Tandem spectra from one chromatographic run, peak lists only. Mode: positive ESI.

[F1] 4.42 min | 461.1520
177.057 12
221.086 24
253.950 20
255.964 31
265.013 22
266.996 41
268.986 18
269.979 79
271.995 40
281.047 44
297.091 20
326.965 29
344.977 17
355.074 55
360.085 10
360.175 14
360.323 15
371.104 100
382.803 14
384.127 31
386.958 26
386.982 33
400.988 73
401.021 11
442.962 11
443.355 30
444.162 36
444.190 11

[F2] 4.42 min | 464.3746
74.099 50
84.092 3
88.113 5
207.030 12
263.075 7
266.999 5
281.052 3
312.940 5
341.017 4
342.999 6
355.066 21
355.092 8
391.294 4
428.273 8
429.090 6
429.250 46
429.277 2
447.101 6
447.413 23
464.380 100

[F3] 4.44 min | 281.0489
73.050 4
98.978 1
100.977 1
127.087 1
149.027 1
161.039 3
178.995 1
191.003 7
192.977 2
202.058 1
205.013 4
207.035 5
220.959 1
221.122 1
239.151 2
248.990 26
250.975 2
265.020 35
281.051 100

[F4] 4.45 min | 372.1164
73.052 10
74.050 4
95.084 4
113.056 4
113.065 3
250.963 12
251.972 12
266.988 3
266.999 18
267.998 48
282.041 13
282.059 10
355.070 2
355.103 35
355.310 20
356.068 100
372.119 32

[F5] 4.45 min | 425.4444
88.075 8
88.114 100
239.148 5
351.261 5
425.439 13

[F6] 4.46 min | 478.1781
73.049 4
88.114 96
191.000 3
207.032 27
221.084 23
223.063 26
248.987 2
265.017 7
266.999 30
281.051 81
297.082 33
355.070 79
371.101 100
461.147 4
478.176 35

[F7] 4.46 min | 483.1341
269.991 2
360.057 5
376.084 3
483.134 100

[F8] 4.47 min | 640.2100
73.050 8
328.961 7
372.950 16
372.979 7
374.990 20
386.967 90
387.970 19
388.971 100
400.995 11
402.953 9
402.972 18
417.011 7
432.992 39
435.041 11
446.973 59
447.028 8
460.953 12
461.025 12
475.001 25
495.097 17
503.072 56
510.189 11
511.181 7
563.130 37
567.260 8
623.220 12
623.314 95
640.211 26

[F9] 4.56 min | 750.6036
360.323 3
413.267 100

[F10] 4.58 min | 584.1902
88.114 10
298.933 13
312.943 11
312.975 21
312.992 19
326.968 22
372.991 65
386.968 100
388.970 30
400.986 25
401.023 17
401.992 6
404.960 15
404.995 16
417.051 11
419.024 15
433.018 6
441.319 7
447.052 29
460.956 13
461.933 11
507.073 6
507.105 36
521.953 5
522.264 6
567.404 5
567.454 5
584.183 32

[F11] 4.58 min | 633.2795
111.120 3
326.966 100
328.986 32
344.989 12
346.993 22
373.994 5
386.975 10
387.982 8
389.039 12
407.071 8
447.908 4
447.929 4
447.967 3
449.098 7
505.153 8
523.951 6
573.154 2
615.266 6
615.457 8
633.279 15

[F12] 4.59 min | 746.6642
125.111 4
356.355 4
360.323 45
391.280 3
409.329 100
520.959 2
521.938 3
522.942 2
523.930 3
686.484 2
746.668 17

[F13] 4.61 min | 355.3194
55.055 2
57.071 2
71.088 2
95.085 7
131.076 4
135.116 5
199.087 5
266.994 7
267.010 7
303.308 13
321.318 21
338.343 100
355.318 15

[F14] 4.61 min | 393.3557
57.073 1
71.086 1
72.091 1
99.064 1
113.130 1
115.145 1
122.032 1
149.022 25
150.027 19
151.029 13
167.031 2
168.038 2
169.040 2
262.153 1
280.168 2
280.180 1
281.163 2
319.319 2
326.959 1
328.958 1
375.341 1
393.355 100

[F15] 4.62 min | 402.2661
88.114 5
152.059 2
171.075 7
173.130 2
195.078 2
199.076 75
223.077 3
241.085 100
255.135 19
273.108 44
279.123 6
297.149 34
326.982 3
327.954 5
327.977 2
327.999 3
329.176 62
353.184 2
353.212 19
384.196 3
385.233 57
385.268 7
402.262 47

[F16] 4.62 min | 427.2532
164.984 12
179.001 16
180.980 1
247.057 5
247.074 2
261.076 3
323.026 2
326.987 2
357.055 2
409.362 6
427.252 100

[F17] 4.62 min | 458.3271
88.123 2
199.074 42
241.085 62
255.126 2
255.141 8
268.973 5
273.111 36
297.147 30
329.155 7
329.176 28
329.190 10
353.201 6
353.219 7
385.240 100
398.295 10
441.296 15
441.408 8
458.331 64

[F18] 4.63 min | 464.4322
74.099 38
88.115 10
133.086 3
149.021 8
164.983 2
166.980 2
171.138 6
180.998 10
195.126 4
249.059 11
314.988 3
377.248 2
377.291 2
381.223 3
391.299 5
419.314 10
429.087 3
429.252 100
447.260 2
447.359 4
447.400 51
464.432 12

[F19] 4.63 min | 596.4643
100.114 21
300.939 22
312.956 12
314.947 10
326.961 49
328.961 20
328.979 25
361.018 16
372.944 19
372.977 31
373.996 24
374.994 93
377.002 24
386.964 67
388.966 100
388.990 17
395.016 28
399.390 11
400.989 60
401.027 36
403.044 27
415.030 23
417.060 9
429.100 29
505.102 31
519.174 22
579.192 60
596.469 79

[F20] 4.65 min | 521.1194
184.072 8
207.033 42
223.067 100
281.048 78
326.943 5
326.967 16
351.256 6
386.958 23
386.977 38
398.878 6
400.983 35
460.957 32
460.980 6
461.061 6
489.051 33
503.109 26
504.925 33
518.928 13

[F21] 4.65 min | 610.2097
178.998 4
312.962 8
312.983 12
314.952 5
326.967 6
328.963 6
372.992 15
374.977 12
386.970 100
387.973 6
388.956 12
388.987 11
400.991 16
401.026 5
402.959 21
402.996 6
414.993 5
443.054 10
443.096 5
445.024 7
449.040 27
460.068 5
460.945 12
477.040 3
503.118 3
531.104 7
533.114 14
533.137 5

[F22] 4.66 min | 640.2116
336.179 2
386.969 3
454.124 3
455.129 3
510.187 8
511.190 16
566.252 4
567.253 15
599.429 2
622.311 6
623.316 100

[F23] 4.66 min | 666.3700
433.154 3
453.125 4
509.185 11
565.249 8
621.309 94
666.368 100

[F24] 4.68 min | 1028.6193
509.185 6
565.246 10
621.311 100
638.336 34
1028.615 11

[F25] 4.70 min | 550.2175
326.966 100
328.981 10
344.976 13
346.991 5
371.030 4
389.042 4
431.087 9
473.134 9
533.193 6
550.217 16

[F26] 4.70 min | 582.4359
69.036 3
129.053 12
147.066 5
223.055 3
267.271 6
326.965 5
328.962 3
370.935 5
386.968 100
388.986 6
400.975 3
400.989 3
402.962 5
402.999 39
413.324 73
416.979 19
418.988 4
431.336 67
460.944 2
461.048 5
463.059 5
505.104 61
509.187 6
547.398 8
565.179 4
565.248 22
565.411 56
582.436 16

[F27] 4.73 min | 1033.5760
413.267 52
643.293 89
1033.569 100

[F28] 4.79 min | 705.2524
223.064 33
268.001 21
268.998 22
281.053 26
282.051 27
283.048 25
341.016 30
342.021 46
343.018 44
344.017 36
355.070 50
356.069 80
357.068 100
358.070 76
371.104 43
372.102 84
373.101 86
374.099 79
429.086 28
430.087 54
431.087 67
432.088 85
446.121 51
447.118 60
448.120 78
581.958 30
645.302 36
670.176 77

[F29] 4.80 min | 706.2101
225.060 6
283.048 9
341.018 7
343.014 11
344.020 7
355.069 9
356.070 8
357.070 24
358.073 7
359.065 12
373.102 18
374.099 10
375.097 10
431.089 11
432.084 5
433.091 16
447.121 12
449.116 15
520.953 11
566.917 7
568.972 8
580.953 13
582.962 25
594.939 6
596.934 6
626.974 9
671.169 6
706.209 100

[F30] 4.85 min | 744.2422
59.063 4
252.983 6
268.979 17
270.995 7
286.988 2
297.043 2
326.966 3
402.963 2
446.944 2
460.952 59
462.964 11
506.976 2
520.954 57
522.962 6
534.979 2
536.949 7
563.014 3
565.015 7
565.069 4
580.960 3
583.031 3
594.944 2
607.111 3
607.134 3
625.075 3
643.290 3
667.168 4
744.241 100

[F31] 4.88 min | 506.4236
88.113 8
312.986 12
326.966 100
328.981 11
330.998 6
373.045 9
391.053 2
429.108 3
433.102 8
489.163 3
506.419 10

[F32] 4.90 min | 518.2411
100.113 7
252.945 5
268.979 100
286.990 40
305.000 11
311.025 7
326.969 15
329.037 14
347.049 8
369.352 4
371.081 15
375.076 3
385.096 2
385.345 2
389.093 13
413.125 3
431.141 35
445.152 4
483.411 3
501.208 5
501.414 2
518.246 22

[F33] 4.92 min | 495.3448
73.046 2
125.063 3
153.055 4
298.936 8
299.933 11
301.142 3
312.946 13
313.950 25
326.966 9
327.968 22
370.935 2
371.946 14
372.988 12
373.989 66
375.000 2
376.003 10
386.970 16
387.971 60
403.998 2
413.267 46
417.048 2
418.055 24
419.350 19
435.042 3
436.071 3
439.296 2
478.111 17
495.347 100

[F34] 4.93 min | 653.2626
327.968 3
372.990 14
373.992 15
386.969 44
387.970 100
388.977 2
389.988 10
391.004 6
392.003 15
401.999 2
403.966 5
413.265 2
444.042 2
451.064 10
452.054 20
508.119 4
566.459 4
580.211 4
636.238 13
636.518 4
653.271 15

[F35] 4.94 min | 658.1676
73.049 4
326.973 5
328.965 4
372.986 6
386.969 29
400.984 6
431.035 5
432.917 6
446.973 98
448.955 5
448.968 17
460.953 100
461.957 5
462.951 13
477.004 9
491.050 6
506.974 9
507.021 4
520.951 9
521.026 31
535.006 33
537.029 7
579.073 5
581.038 7
581.090 13
623.071 6
641.165 6
658.174 65

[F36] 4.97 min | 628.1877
270.988 22
281.048 30
341.021 24
355.071 100
386.965 34
388.968 26
400.986 27
402.976 22
402.990 21
429.105 19
446.939 23
446.973 85
460.940 30
460.984 53
462.947 23
463.001 48
463.027 21
475.006 95
477.005 39
488.978 19
491.037 29
505.033 39
521.936 28
549.061 44
551.080 77
551.141 23
611.140 39
628.189 80

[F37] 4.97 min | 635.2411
326.963 10
327.953 2
327.968 5
370.940 3
372.979 5
372.994 4
386.967 100
387.969 4
388.984 17
391.003 3
402.969 3
429.370 7
451.052 11
460.952 6
520.948 8
573.166 3
618.267 2
635.243 4

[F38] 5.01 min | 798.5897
113.132 3
149.023 24
167.033 9
184.073 12
261.152 4
279.158 12
391.285 100
496.348 3
780.552 11
780.591 5

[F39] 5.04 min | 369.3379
67.056 13
81.066 5
88.108 9
88.115 5
102.133 3
123.084 9
131.072 23
143.155 10
144.115 3
155.082 3
196.142 4
197.129 11
253.106 22
254.978 17
268.143 9
270.179 13
312.952 10
312.989 12
324.314 14
324.327 100
324.337 19
327.286 15
369.341 54

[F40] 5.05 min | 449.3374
59.064 63
350.348 4
370.924 2
386.965 9
388.922 2
388.967 3
389.013 1
449.341 100

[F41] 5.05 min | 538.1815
73.048 6
147.065 5
149.050 3
193.018 5
207.030 15
209.047 6
221.084 7
223.062 13
225.076 3
265.022 2
266.998 27
268.970 4
281.052 51
281.079 2
297.086 8
341.020 29
355.072 100
357.084 6
371.102 18
386.961 5
386.985 4
429.093 48
431.094 4
431.111 5
460.955 3
538.180 58

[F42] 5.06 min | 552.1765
298.933 3
312.952 6
326.971 5
355.069 3
370.939 5
371.107 3
372.990 33
386.969 100
388.978 3
391.001 3
402.966 4
433.046 11
475.096 2
535.153 4
552.178 23

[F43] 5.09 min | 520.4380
88.114 10
184.075 7
312.949 3
312.989 8
326.965 100
327.953 2
328.976 14
330.995 5
340.980 21
341.015 16
344.981 6
357.018 11
359.025 6
386.973 4
401.065 6
419.082 4
443.120 14
461.120 6
501.177 4
502.347 2
503.125 2
503.175 17
503.201 2
520.437 16

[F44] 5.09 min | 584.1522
73.049 5
253.014 6
327.001 7
358.937 11
372.943 4
372.967 11
386.969 96
387.972 6
432.974 6
432.996 37
446.961 24
446.981 22
460.947 6
463.002 42
465.022 2
475.036 15
477.039 2
507.072 73
520.922 7
520.961 38
521.943 11
521.961 5
523.930 5
523.966 9
563.085 7
567.128 2
584.153 100

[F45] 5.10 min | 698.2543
239.007 8
252.980 29
268.980 16
325.076 7
385.302 15
386.975 17
417.010 8
432.991 30
446.925 10
446.970 100
448.973 6
460.940 9
460.960 20
475.002 27
493.044 18
514.453 10
515.463 34
520.951 9
537.065 7
579.105 15
621.134 6
638.149 6
638.327 10
638.450 9
639.457 64
653.447 8
681.217 10
681.253 6

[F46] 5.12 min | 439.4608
88.112 100
151.039 9
199.146 10
239.149 3
352.335 13
352.362 21
379.287 17
398.304 10
422.205 7
422.228 7

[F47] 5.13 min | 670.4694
119.084 35
239.235 20
268.974 13
326.973 21
385.291 26
385.307 37
386.972 13
388.965 50
400.970 16
400.998 12
402.959 20
404.944 13
446.950 11
446.972 12
447.022 14
448.975 25
460.948 20
460.986 17
462.997 8
474.997 47
475.011 9
477.005 9
481.395 9
509.040 9
519.368 58
593.139 19
593.157 10
653.442 100

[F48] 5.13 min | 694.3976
88.109 2
100.110 4
119.082 2
147.119 7
203.177 4
245.004 3
268.995 2
328.967 2
335.042 10
346.968 2
386.964 5
386.979 2
388.970 4
391.108 2
402.972 4
407.250 6
425.091 8
445.360 2
447.165 22
481.141 2
481.166 3
537.217 15
579.536 65
593.298 7
629.298 4
649.316 4
649.346 36
694.395 100

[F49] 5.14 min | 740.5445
59.065 1
88.113 10
162.963 1
263.238 1
350.332 5
388.963 1
402.970 4
449.026 2
460.945 1
499.504 2
529.487 2
529.516 3
547.526 2
551.489 1
638.429 1
680.462 3
681.456 5
740.541 100

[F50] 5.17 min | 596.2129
207.031 5
281.052 11
326.964 13
355.059 5
370.939 5
371.103 4
385.758 5
386.929 5
386.972 100
388.987 7
400.975 5
401.026 5
402.968 20
402.998 25
415.028 3
416.984 3
417.025 3
433.022 6
461.954 4
463.061 6
477.083 10
503.125 7
505.101 10
517.073 5
519.123 45
536.007 12
579.173 4
596.211 39

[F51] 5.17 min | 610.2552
184.072 11
312.974 18
326.968 96
328.969 26
346.976 27
355.069 9
364.987 25
373.036 11
386.967 43
388.968 10
400.986 45
401.017 39
402.956 12
403.034 17
415.003 11
415.038 100
431.077 75
446.977 26
460.950 19
461.007 20
463.099 14
473.119 21
491.130 24
503.091 9
533.171 66
592.451 15
593.290 9
610.256 41

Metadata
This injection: run type: pooled QC
Study: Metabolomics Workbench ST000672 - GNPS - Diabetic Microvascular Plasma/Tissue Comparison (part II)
